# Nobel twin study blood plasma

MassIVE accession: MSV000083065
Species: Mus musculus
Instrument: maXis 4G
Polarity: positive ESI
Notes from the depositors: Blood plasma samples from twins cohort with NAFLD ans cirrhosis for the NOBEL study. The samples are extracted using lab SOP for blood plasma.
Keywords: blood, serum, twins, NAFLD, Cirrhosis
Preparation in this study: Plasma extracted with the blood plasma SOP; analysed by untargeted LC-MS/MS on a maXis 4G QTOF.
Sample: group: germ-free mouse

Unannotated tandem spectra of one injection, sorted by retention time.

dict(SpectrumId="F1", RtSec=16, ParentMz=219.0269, mz=[82.9450,90.9777,117.0436,140.0701,158.1166,159.0276,159.0576,177.0609,203.0525,219.0272], y=[8,11,3,3,3,5,4,6,6,100])

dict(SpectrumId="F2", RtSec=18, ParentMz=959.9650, mz=[159.0268,203.0527,214.0055,219.0247,287.9300,307.0536,363.9484,383.1260,602.9792,959.9706], y=[17,95,18,38,10,9,9,11,11,100])

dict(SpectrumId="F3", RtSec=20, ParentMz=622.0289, mz=[125.9921,245.9368,247.9369,311.9490,331.9533,455.9905,477.9879,540.0023,558.0165,622.0295], y=[3,4,4,3,4,3,5,12,4,100])

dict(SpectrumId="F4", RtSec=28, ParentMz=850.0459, mz=[133.1008,155.9799,227.9298,245.9393,655.9720,675.9722,807.9990,809.0072,810.0014,850.0482], y=[9,7,8,11,14,11,100,16,7,13])

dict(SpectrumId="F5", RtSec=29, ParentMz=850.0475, mz=[133.0980,175.9867,229.9213,431.9438,583.9639,675.9755,807.9999,808.9943,810.0211,850.0441], y=[7,5,5,5,7,5,100,15,5,18])

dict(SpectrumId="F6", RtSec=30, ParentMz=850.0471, mz=[156.0777,175.9862,225.9304,246.9235,249.8999,328.9680,675.9908,808.0005,809.0056,850.0510], y=[6,9,6,5,6,5,10,100,18,23])

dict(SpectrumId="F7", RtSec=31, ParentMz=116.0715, mz=[98.0604,103.9934,116.0721], y=[6,7,100])

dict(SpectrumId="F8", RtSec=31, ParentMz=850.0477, mz=[167.9381,227.9273,245.9357,299.9242,319.9365,543.9548,675.9776,808.0001,809.0056,850.0433], y=[9,11,6,6,9,6,10,100,23,8])

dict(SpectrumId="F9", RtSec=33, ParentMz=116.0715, mz=[75.0259,80.9100,88.0852,93.0381,99.0414,101.0251,116.0719], y=[11,6,8,7,6,4,100])

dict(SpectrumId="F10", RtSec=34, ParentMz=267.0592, mz=[87.0436,99.0430,131.9748,135.0163,137.0478,142.1259,162.0233,169.0953,250.0893,267.0604], y=[8,13,8,16,100,10,8,10,9,17])

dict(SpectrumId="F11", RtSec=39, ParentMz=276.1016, mz=[141.0118,142.0156,185.0570,200.0869,201.0937,202.1048,244.0750,245.0767,258.1371,276.1014], y=[31,13,11,100,12,13,29,11,11,94])

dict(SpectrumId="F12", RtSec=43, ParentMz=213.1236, mz=[82.9468,92.0192,116.0727,123.1159,125.0962,132.1060,169.1322,193.9116,197.1306,213.1252], y=[14,12,27,15,14,13,13,12,16,100])

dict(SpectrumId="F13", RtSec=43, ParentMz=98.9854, mz=[80.9748,98.9858], y=[11,100])

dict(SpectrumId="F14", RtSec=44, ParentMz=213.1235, mz=[116.0748,131.0373,140.9882,154.0801,174.0914,177.0361,185.9182,188.9229,197.0555,213.1224], y=[26,20,16,15,15,20,15,17,17,100])

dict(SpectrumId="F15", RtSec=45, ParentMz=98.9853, mz=[98.0607,98.9853,99.0437], y=[3,100,11])

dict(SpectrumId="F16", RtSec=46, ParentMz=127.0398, mz=[86.9935,89.9392,109.0614,127.0417], y=[15,16,4,100])

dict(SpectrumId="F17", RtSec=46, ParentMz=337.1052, mz=[81.0337,124.0582,147.1159,241.0121,252.9717,275.0678,275.2816,279.1171,293.0223,337.1081], y=[13,19,12,22,14,12,12,12,18,100])

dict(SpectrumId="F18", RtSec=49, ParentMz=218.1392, mz=[85.0258,116.0712,155.1063,156.0494,157.0708,159.0719,168.9286,176.9480,200.9210,218.1371], y=[23,13,13,10,14,33,11,14,9,100])

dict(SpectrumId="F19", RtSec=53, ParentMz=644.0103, mz=[143.0320,319.1587,331.7903,370.9634,379.4235,463.0015,466.7809,531.0419,549.1002,644.0122], y=[10,12,13,8,9,7,8,7,8,100])

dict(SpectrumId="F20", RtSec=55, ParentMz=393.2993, mz=[149.0208,165.0155,181.9767,266.9900,308.0882,311.1776,311.3007,368.8515,374.9543,393.2986], y=[28,16,24,20,17,15,16,17,23,100])

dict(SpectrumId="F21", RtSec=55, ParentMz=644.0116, mz=[135.0282,229.0611,243.9908,293.8811,327.7730,349.4126,459.0695,490.8545,611.1051,644.0144], y=[9,15,13,15,9,16,10,15,9,100])

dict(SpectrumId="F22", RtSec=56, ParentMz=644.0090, mz=[129.0212,175.1195,190.0302,218.9867,250.8769,287.9573,396.0112,444.1270,548.8942,644.0098], y=[14,17,10,12,11,10,13,11,15,100])

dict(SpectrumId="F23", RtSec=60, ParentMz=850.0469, mz=[182.9687,245.9370,248.9170,299.9258,319.9334,335.0062,675.9904,808.0014,809.0036,850.0490], y=[4,4,6,6,4,3,4,100,17,21])

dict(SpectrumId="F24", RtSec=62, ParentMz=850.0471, mz=[175.1183,245.9407,371.0089,477.9337,543.9617,623.3367,807.9985,808.9919,810.0079,850.0419], y=[6,6,3,3,3,3,100,18,6,13])

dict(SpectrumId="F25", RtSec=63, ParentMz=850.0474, mz=[175.1176,226.9118,236.9581,248.9151,381.9518,675.9681,676.0126,807.9982,809.0037,850.0448], y=[9,5,5,5,5,7,5,100,33,35])

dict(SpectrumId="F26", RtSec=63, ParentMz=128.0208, mz=[82.0135,86.9930,99.0063,109.0273,109.0545,110.0092,110.9999,128.0193], y=[17,15,25,14,15,46,10,100])

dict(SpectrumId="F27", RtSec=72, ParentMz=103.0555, mz=[81.9798,84.0126,84.9300,84.9617,103.0558], y=[11,5,7,19,100])

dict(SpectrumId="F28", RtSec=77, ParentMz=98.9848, mz=[80.9443,80.9746,98.9851], y=[8,7,100])

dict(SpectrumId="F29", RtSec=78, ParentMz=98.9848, mz=[79.0191,80.9482,81.0304,98.9857], y=[10,10,4,100])

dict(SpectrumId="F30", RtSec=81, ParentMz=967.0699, mz=[284.0590,306.8567,453.0454,456.4703,493.7960,543.9415,619.4814,677.9908,922.0137,922.9838], y=[14,12,13,13,10,9,10,16,100,18])

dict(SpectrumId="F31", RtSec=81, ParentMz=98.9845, mz=[80.9755,98.9852], y=[15,100])

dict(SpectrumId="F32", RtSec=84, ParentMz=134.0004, mz=[86.9930,105.0046,114.9896,115.9896,116.9490,117.0577,119.9673,123.0156,134.0019], y=[92,100,22,91,10,25,23,15,20])

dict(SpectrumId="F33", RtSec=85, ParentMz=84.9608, mz=[84.9603,85.3152,85.3874], y=[100,11,5])

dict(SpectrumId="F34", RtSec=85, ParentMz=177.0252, mz=[84.9601,112.0080,130.9649,131.0039,131.0189,148.9737,149.0128,159.0172,166.9863,177.0237], y=[42,37,41,42,30,34,47,54,27,100])

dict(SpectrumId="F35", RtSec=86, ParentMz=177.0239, mz=[84.9614,112.0078,131.0168,132.0210,135.9415,146.9617,149.0140,159.0127,159.9457,167.0235], y=[100,36,48,36,36,32,49,41,32,39])

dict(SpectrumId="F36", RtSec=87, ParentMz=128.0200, mz=[82.0120,83.0981,86.9663,86.9949,100.0242,105.0049,110.0099,111.0119,118.0328,128.0201], y=[13,6,5,22,4,8,46,8,4,100])

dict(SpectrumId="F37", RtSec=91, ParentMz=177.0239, mz=[84.9603,113.0097,114.9894,128.9514,131.0013,149.0113,158.9733,159.0124,159.0499,177.0239], y=[100,35,23,40,23,23,22,46,20,77])

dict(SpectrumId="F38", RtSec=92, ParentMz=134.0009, mz=[86.9790,86.9947,87.9944,105.0049,107.0043,107.0872,114.9497,114.9875,115.9879,134.0047], y=[33,91,25,96,29,28,49,100,28,39])

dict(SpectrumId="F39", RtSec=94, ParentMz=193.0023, mz=[84.9619,100.9911,106.9667,123.9637,135.0415,165.0125,166.9882,174.9898,181.9529,193.0042], y=[24,53,22,44,30,31,23,48,29,100])

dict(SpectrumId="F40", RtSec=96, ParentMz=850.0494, mz=[247.9459,483.4503,487.2664,543.9504,563.9924,565.4999,675.9830,807.9996,809.0125,850.0582], y=[5,6,5,6,5,5,8,100,18,19])

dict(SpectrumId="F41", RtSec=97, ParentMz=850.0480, mz=[212.9164,227.9300,563.9715,583.9668,665.5465,708.7139,807.9996,808.9929,809.0470,850.0557], y=[8,4,4,4,5,5,100,14,5,16])

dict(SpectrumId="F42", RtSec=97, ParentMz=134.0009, mz=[84.0152,87.9923,101.0265,105.0041,106.9674,107.0497,114.9889,115.0376,116.9458,128.0266], y=[23,34,40,69,22,23,100,36,29,26])

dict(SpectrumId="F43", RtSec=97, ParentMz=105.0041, mz=[84.9617,86.9937,105.0037], y=[21,100,39])

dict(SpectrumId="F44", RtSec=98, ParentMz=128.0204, mz=[83.0152,84.9615,86.9924,101.0281,105.0270,106.0071,110.0096,111.0094,117.0100,128.0204], y=[12,12,7,9,9,9,37,8,7,100])

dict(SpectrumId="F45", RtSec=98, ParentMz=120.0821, mz=[84.9595,90.9555,91.0604,94.0728,95.0477,96.9953,103.0578,120.0816], y=[34,9,6,8,6,7,12,100])

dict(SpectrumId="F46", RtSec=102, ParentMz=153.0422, mz=[88.9541,106.0047,112.0078,115.9888,116.9851,133.9991,135.0012,135.9504,136.0161,153.0415], y=[30,20,38,26,29,60,38,30,52,100])

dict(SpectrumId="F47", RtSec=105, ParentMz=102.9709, mz=[84.9604,86.9930,88.0228,102.9716], y=[100,6,28,17])

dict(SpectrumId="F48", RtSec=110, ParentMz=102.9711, mz=[84.9600,85.0310,87.0435,88.0241,102.9710], y=[100,12,10,17,10])

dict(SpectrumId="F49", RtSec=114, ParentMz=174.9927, mz=[84.9604,114.9895,128.0222,128.9465,128.9868,129.0219,146.0340,146.9998,149.0109,174.9923], y=[100,32,60,27,22,23,29,23,34,29])

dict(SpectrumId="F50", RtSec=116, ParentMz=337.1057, mz=[181.0972,205.0666,221.0325,239.1209,239.1432,247.9927,248.8786,250.8320,287.0577,337.1045], y=[14,13,18,15,19,14,14,13,13,100])

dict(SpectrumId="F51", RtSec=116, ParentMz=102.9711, mz=[84.9592,88.0226,97.0287], y=[100,10,9])

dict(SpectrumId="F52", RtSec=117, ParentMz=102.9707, mz=[79.0206,84.9606,88.0216,97.0277], y=[13,100,10,11])

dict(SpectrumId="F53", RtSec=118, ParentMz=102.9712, mz=[84.0823,84.9614,85.0286,88.0255], y=[8,100,10,19])

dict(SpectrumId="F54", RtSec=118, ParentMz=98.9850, mz=[79.7264,86.9552,98.9857], y=[4,8,100])

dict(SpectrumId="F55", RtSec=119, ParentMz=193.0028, mz=[84.9612,100.9937,114.9538,135.0437,147.9435,148.9875,164.9883,165.0038,174.9953,193.0019], y=[29,31,34,59,30,39,33,37,100,50])

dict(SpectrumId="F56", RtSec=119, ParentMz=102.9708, mz=[84.9610,88.0242,97.0270,102.9746], y=[100,13,11,11])

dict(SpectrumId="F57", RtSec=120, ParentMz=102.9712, mz=[79.0194,84.9607,88.0247,97.0345,102.9727], y=[7,100,21,9,15])

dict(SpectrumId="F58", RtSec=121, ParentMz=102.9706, mz=[79.0199,79.0581,84.9599,88.0253,97.0265,101.0753,102.9676], y=[20,4,100,31,14,4,19])

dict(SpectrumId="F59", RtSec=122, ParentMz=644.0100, mz=[115.0358,224.8212,385.1004,413.0105,418.9208,446.8244,467.8499,480.4872,552.0038,644.0009], y=[14,12,11,11,13,11,13,15,11,100])

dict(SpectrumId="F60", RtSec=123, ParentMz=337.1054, mz=[144.9926,242.0250,244.9428,250.9584,253.0686,256.9848,301.3630,301.9208,328.0908,337.1074], y=[16,16,19,13,16,15,17,16,16,100])

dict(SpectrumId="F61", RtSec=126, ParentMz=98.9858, mz=[80.9881,98.9851], y=[10,100])

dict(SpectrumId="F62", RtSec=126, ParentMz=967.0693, mz=[147.9977,191.9615,482.7769,493.2760,527.6990,630.7112,781.1833,922.0073,922.0855,923.0083], y=[10,11,15,10,13,10,11,100,14,16])

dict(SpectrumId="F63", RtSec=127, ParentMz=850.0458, mz=[228.9067,248.9190,354.0249,398.8935,416.9495,605.9143,675.9744,808.0011,809.0024,850.0377], y=[6,5,4,4,6,4,9,100,13,13])

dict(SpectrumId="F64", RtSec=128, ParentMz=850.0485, mz=[245.9363,359.9452,364.0011,513.6528,523.9423,543.9620,675.9933,808.0001,809.0025,850.0479], y=[8,5,4,6,5,8,13,100,22,15])

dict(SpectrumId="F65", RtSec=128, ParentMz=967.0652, mz=[157.0742,167.9416,247.9283,586.7459,603.3350,667.6768,772.2023,789.9734,922.0087,923.0257], y=[12,11,13,13,12,12,11,13,100,21])

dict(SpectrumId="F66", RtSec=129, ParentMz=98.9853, mz=[82.9770,97.0303,98.9867], y=[8,6,100])

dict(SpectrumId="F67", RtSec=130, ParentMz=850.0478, mz=[428.9300,543.9740,636.4492,665.2831,676.0021,690.8080,808.0017,809.0048,809.9877,850.0435], y=[4,4,4,4,4,4,100,25,7,20])

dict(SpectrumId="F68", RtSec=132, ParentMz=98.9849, mz=[80.0152,80.9737,97.0187,98.9855], y=[12,11,10,100])

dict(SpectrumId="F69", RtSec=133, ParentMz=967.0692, mz=[174.9716,239.1317,256.9628,453.9529,527.7761,572.6938,605.9699,922.0107,923.0042,925.5880], y=[15,16,21,14,14,13,21,100,31,14])

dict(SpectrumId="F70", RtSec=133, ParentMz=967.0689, mz=[218.8953,227.9357,415.3492,443.9185,482.9615,633.7952,753.3255,789.8040,806.2395,922.0126], y=[15,9,10,9,13,19,12,12,11,100])

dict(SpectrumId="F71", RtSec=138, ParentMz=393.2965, mz=[149.0259,192.8873,196.8711,214.9594,266.0872,289.8683,306.9961,330.4097,332.1625,374.7861], y=[74,78,88,90,78,76,78,100,96,90])

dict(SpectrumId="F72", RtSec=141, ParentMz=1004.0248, mz=[84.9614,161.0294,257.8287,394.1369,525.8678,530.2258,789.9948,943.9869,944.9937,945.9901], y=[7,6,7,7,8,8,6,100,32,6])

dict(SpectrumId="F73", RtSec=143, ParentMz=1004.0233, mz=[300.9919,587.9329,632.3287,654.9901,714.8775,827.7183,829.4123,922.0129,943.9932,944.9995], y=[6,5,4,4,4,5,4,5,100,27])

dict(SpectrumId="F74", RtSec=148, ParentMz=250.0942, mz=[84.9620,136.0635,137.0647,154.0052,186.9263,193.0441,195.0340,225.0651,241.0484,250.0931], y=[6,95,26,6,7,8,6,7,8,100])

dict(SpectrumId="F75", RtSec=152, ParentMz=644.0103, mz=[97.0646,277.0795,310.8358,326.9245,389.1283,417.3025,427.3221,465.2294,548.4454,644.0115], y=[11,12,13,11,13,12,10,13,13,100])

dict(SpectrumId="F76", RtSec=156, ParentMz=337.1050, mz=[149.0148,192.8871,202.8621,221.0536,228.8527,279.0148,302.0124,311.1818,312.1981,337.1067], y=[10,10,10,12,12,17,12,10,13,100])

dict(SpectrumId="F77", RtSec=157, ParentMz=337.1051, mz=[136.0607,158.9995,177.0140,182.9807,205.0191,246.0179,263.1344,266.9081,303.0297,337.1063], y=[14,13,12,15,13,17,13,16,13,100])

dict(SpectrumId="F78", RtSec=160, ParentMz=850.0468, mz=[245.9433,266.9305,319.9343,342.9402,359.9442,519.2988,618.8750,675.9949,808.0014,809.0001], y=[3,3,4,4,7,3,3,7,100,16])

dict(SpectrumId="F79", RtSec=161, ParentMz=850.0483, mz=[227.9224,245.9357,267.0094,299.9257,431.9480,579.2246,675.9762,807.9987,809.0183,850.0475], y=[6,5,5,8,7,5,6,100,11,24])

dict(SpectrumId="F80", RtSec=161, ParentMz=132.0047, mz=[84.9613,100.9934,102.9693,113.9603,113.9990,114.9874,120.0280,125.9609,126.0415,128.9948], y=[100,7,14,5,8,7,6,5,6,8])

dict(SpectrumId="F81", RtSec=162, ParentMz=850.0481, mz=[246.9181,247.9307,343.9356,431.9438,622.4849,655.9709,808.0024,809.0009,810.0272,850.0461], y=[5,4,4,5,4,6,100,17,7,14])

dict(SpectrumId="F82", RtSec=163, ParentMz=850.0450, mz=[164.9617,167.9448,234.9648,299.9257,388.9891,563.9793,565.9824,808.0046,808.9975,850.0496], y=[5,5,4,7,7,7,5,100,13,19])

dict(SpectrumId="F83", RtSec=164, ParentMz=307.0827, mz=[84.0470,121.0362,130.0513,144.0140,162.0183,177.0314,231.0431,280.9099,288.0629,305.2477], y=[100,17,66,18,20,25,18,19,22,37])

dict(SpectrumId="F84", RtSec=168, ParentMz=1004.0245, mz=[82.9464,86.0931,263.8887,385.0188,456.9414,827.9165,847.9810,943.9930,945.0055,979.9883], y=[9,9,9,9,9,10,15,100,24,13])

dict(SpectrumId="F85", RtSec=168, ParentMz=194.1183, mz=[105.9677,123.0513,135.0436,136.9346,149.0819,150.0939,151.9573,169.9626,172.9434,194.1167], y=[16,22,47,15,20,16,29,22,16,100])

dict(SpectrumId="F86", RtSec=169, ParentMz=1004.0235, mz=[86.0962,102.9723,158.0571,505.7411,509.8022,542.1600,610.4249,943.8136,943.9847,945.0149], y=[14,14,16,13,16,18,14,17,100,16])

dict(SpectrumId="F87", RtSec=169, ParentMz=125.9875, mz=[79.0181,84.9600,89.9394,93.0154,99.0004,99.0824,102.9710,104.0243,106.9437,114.0283], y=[6,100,11,6,5,6,17,6,7,7])

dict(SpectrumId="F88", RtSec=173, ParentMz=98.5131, mz=[77.9980,80.9748,87.0059,90.9444,96.0110], y=[21,40,100,38,38])

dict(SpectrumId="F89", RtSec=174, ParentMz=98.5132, mz=[87.0051,96.0107], y=[64,100])

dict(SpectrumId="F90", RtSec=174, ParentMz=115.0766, mz=[75.0290,97.0659,115.0780], y=[14,82,100])

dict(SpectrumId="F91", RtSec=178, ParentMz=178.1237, mz=[92.0580,119.0511,123.0862,128.9515,129.0537,129.9558,149.0253,154.9447,174.9612,178.1228], y=[7,12,6,6,5,7,6,6,6,100])

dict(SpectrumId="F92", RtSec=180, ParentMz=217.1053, mz=[100.9714,151.9380,152.0951,157.0620,163.1189,176.9341,199.0905,200.0918,213.9473,217.1038], y=[5,5,7,6,7,5,6,8,7,100])

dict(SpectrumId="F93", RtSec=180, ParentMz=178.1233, mz=[77.0045,91.0554,95.0172,109.0610,119.0475,128.9488,129.0577,159.9652,178.1236], y=[7,9,6,7,9,11,9,8,100])

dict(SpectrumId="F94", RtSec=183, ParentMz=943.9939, mz=[188.0734,236.0382,410.1768,525.1541,563.9839,579.0596,583.0020,609.7097,825.9250,943.9907], y=[11,9,9,12,11,11,9,11,10,100])

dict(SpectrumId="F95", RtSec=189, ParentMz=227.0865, mz=[116.0710,122.1009,128.9514,129.9564,145.0781,181.9537,186.9532,196.1014,200.0919,227.0893], y=[22,18,18,18,19,52,33,27,19,100])

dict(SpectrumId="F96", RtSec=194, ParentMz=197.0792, mz=[83.0124,98.9851,109.0650,123.0445,135.0843,139.0785,155.0290,179.0785,180.0992,197.0791], y=[11,10,14,12,11,23,13,15,15,100])

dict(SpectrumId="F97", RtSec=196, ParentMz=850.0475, mz=[184.0780,336.1276,458.1081,461.0020,644.1487,655.9684,659.0674,807.9997,808.9998,850.0450], y=[4,5,4,4,4,5,4,100,19,20])

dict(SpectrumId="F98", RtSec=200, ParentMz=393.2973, mz=[81.0349,131.0480,140.0667,149.0216,209.0774,217.9891,365.1303,390.9744,391.2638,393.2944], y=[30,14,14,16,21,19,14,14,14,100])

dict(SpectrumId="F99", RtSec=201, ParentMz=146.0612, mz=[84.0843,104.0653,118.0655,121.9670,122.0184,123.9660,124.0158,133.9561,135.0321,146.0619], y=[4,5,7,35,11,27,6,4,5,100])

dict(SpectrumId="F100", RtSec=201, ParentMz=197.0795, mz=[123.0430,124.0859,126.0925,139.0287,139.0749,140.9521,163.0740,171.0169,194.0250,197.0786], y=[10,7,11,5,9,6,6,10,6,100])

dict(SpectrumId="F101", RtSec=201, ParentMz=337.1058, mz=[128.0619,152.9837,165.0319,168.0128,171.0255,181.0853,185.0987,260.9897,275.0736,337.1060], y=[17,16,18,15,16,20,16,19,15,100])

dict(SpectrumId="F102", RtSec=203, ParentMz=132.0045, mz=[80.9957,86.1003,88.0155,90.9785,99.0023,104.0080,115.0848,118.0269,122.0187,132.0050], y=[52,20,46,33,37,93,28,20,100,52])

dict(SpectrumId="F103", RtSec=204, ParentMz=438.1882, mz=[104.1074,184.0737,185.0795,186.0861,242.1031,267.0039,337.0606,347.0813,421.1587,438.1874], y=[43,85,16,11,10,9,10,12,10,100])

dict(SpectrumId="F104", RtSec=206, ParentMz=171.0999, mz=[101.0583,115.0805,128.9510,132.0042,132.0449,137.0624,147.0294,150.0185,157.0181,171.0995], y=[6,4,5,17,6,5,6,15,4,100])

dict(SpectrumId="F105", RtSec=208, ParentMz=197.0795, mz=[108.0556,126.9458,133.9669,136.9290,142.9699,157.0091,163.0354,172.9612,186.0481,197.0814], y=[16,19,19,23,20,16,20,16,17,100])

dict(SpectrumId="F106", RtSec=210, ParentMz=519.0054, mz=[86.0994,257.1063,331.8533,400.9061,413.3954,442.4838,498.4059,498.4925,498.9991,507.4991], y=[13,12,15,14,12,24,12,100,30,76])

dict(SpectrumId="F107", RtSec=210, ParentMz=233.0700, mz=[84.9606,96.9959,115.0056,129.0236,147.0337,165.0432,187.0656,205.0743,223.0872,233.0706], y=[6,6,6,14,17,12,15,36,39,100])

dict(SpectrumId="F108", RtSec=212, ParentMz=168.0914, mz=[84.9606,102.9716,109.0646,112.0492,121.0519,125.9871,143.9971,147.0314,162.0088,168.0921], y=[100,9,4,3,4,25,19,2,6,18])

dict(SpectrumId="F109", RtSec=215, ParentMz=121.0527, mz=[79.0194,84.9610,88.0243,97.0056,97.0294,99.0252,104.9884,107.0326,109.0356,111.0410], y=[54,20,100,3,57,3,3,3,7,3])

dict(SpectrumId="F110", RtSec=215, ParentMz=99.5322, mz=[77.0141,78.9988,79.0192,80.0008,85.0258,86.0193,87.0045,88.0229,96.0077,97.0298], y=[30,24,90,23,23,31,57,91,47,100])

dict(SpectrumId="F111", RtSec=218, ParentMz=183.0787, mz=[84.9604,97.9689,139.0541,141.9595,143.9975,145.0191,159.9680,161.0659,180.0175,183.0783], y=[11,17,11,43,7,8,31,25,6,100])

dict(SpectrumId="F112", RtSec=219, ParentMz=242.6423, mz=[84.0814,99.0086,112.9901,134.0454,157.0208,185.1249,195.1539,217.0402,234.1268,240.1756], y=[64,88,44,49,61,47,47,50,51,100])

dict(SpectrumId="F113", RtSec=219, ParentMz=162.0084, mz=[84.9593,88.9606,97.0671,98.9859,130.0463,132.0426,132.9621,140.9804,146.0374,149.0657], y=[84,66,66,93,72,67,66,61,100,96])

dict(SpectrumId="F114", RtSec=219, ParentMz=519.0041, mz=[237.0372,280.8959,350.4198,451.4929,453.9540,465.3514,498.4960,499.0030,507.4964,507.9989], y=[12,13,12,16,12,17,33,12,100,30])

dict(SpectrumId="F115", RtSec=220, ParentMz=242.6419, mz=[84.0815,84.9597,88.0422,139.0060,185.1276,201.0408,220.9147,230.0310,234.1289,240.1685], y=[25,57,30,48,100,31,32,27,92,82])

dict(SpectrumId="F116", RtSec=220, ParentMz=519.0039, mz=[104.1053,167.9395,227.9277,265.1043,451.4931,498.4953,507.4977,508.0042,510.4982,516.5123], y=[9,12,14,8,10,77,100,8,10,14])

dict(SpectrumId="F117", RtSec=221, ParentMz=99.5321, mz=[74.9730,80.9801,87.0032,88.0230,96.0097,97.0243], y=[100,63,90,37,86,49])

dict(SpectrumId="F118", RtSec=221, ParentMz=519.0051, mz=[227.0574,266.8489,433.9356,438.6999,451.4966,460.4960,498.4897,498.9920,507.4966,507.9981], y=[14,15,14,16,28,14,100,31,73,21])
